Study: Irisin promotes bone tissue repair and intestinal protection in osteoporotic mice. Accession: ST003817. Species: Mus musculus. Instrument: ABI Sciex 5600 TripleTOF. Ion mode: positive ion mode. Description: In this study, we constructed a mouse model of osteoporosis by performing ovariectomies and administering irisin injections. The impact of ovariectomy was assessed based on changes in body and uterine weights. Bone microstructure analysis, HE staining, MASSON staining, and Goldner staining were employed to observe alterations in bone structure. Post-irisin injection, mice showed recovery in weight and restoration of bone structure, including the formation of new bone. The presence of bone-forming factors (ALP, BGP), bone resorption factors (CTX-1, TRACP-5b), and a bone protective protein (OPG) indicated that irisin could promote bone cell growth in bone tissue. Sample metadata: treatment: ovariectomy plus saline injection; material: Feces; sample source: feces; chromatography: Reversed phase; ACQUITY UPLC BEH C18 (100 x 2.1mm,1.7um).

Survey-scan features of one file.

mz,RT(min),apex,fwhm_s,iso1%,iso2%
117.998,0.68,1.5e6,5,-,-
214.005,0.68,1.5e6,7,-,-
436.193,0.68,1.5e6,6,-,-
119.515,0.68,1.5e6,7,-,-
138.103,0.68,1.4e6,5,-,-
244.129,0.68,1.4e6,6,-,-
159.014,0.68,1.3e6,9,-,-
99.549,0.68,1.3e6,6,-,-
195.994,0.68,1.2e6,4,-,-
170.066,0.68,1.2e6,7,-,-
132.998,0.68,1.2e6,5,-,-
120.033,0.68,1.1e6,9,-,-
103.045,0.68,1.1e6,5,-,-
427.952,0.68,1.0e6,4,-,-
196.108,0.68,1.0e6,3,-,-
117.066,0.68,9.8e5,6,-,-
136.032,0.68,9.3e5,6,-,-
130.557,0.68,8.6e5,5,-,-
233.150,0.69,3.8e6,5,-,-
125.530,0.69,3.5e6,5,-,-
237.145,0.69,3.1e6,7,-,-
383.203,0.69,2.7e6,7,-,-
105.017,0.69,2.4e6,7,-,-
114.022,0.69,2.3e6,9,-,-
312.921,0.69,1.8e6,7,-,-
471.219,0.69,1.4e6,4,-,-
91.025,0.69,1.4e6,4,-,-
111.562,0.69,1.3e6,5,-,-
397.219,0.69,1.3e6,5,-,-
144.992,0.69,1.2e6,8,-,-
91.524,0.69,1.2e6,4,-,-
112.979,0.69,1.2e6,3,-,-
314.954,0.69,1.2e6,7,-,-
122.053,0.69,1.1e6,6,-,-
131.521,0.69,1.1e6,5,-,-
99.136,0.69,9.7e5,8,-,-
325.952,0.69,9.4e5,6,-,-
338.971,0.69,8.4e5,7,-,-
484.891,0.69,8.1e5,6,-,-
127.003,0.70,3.1e6,7,-,-
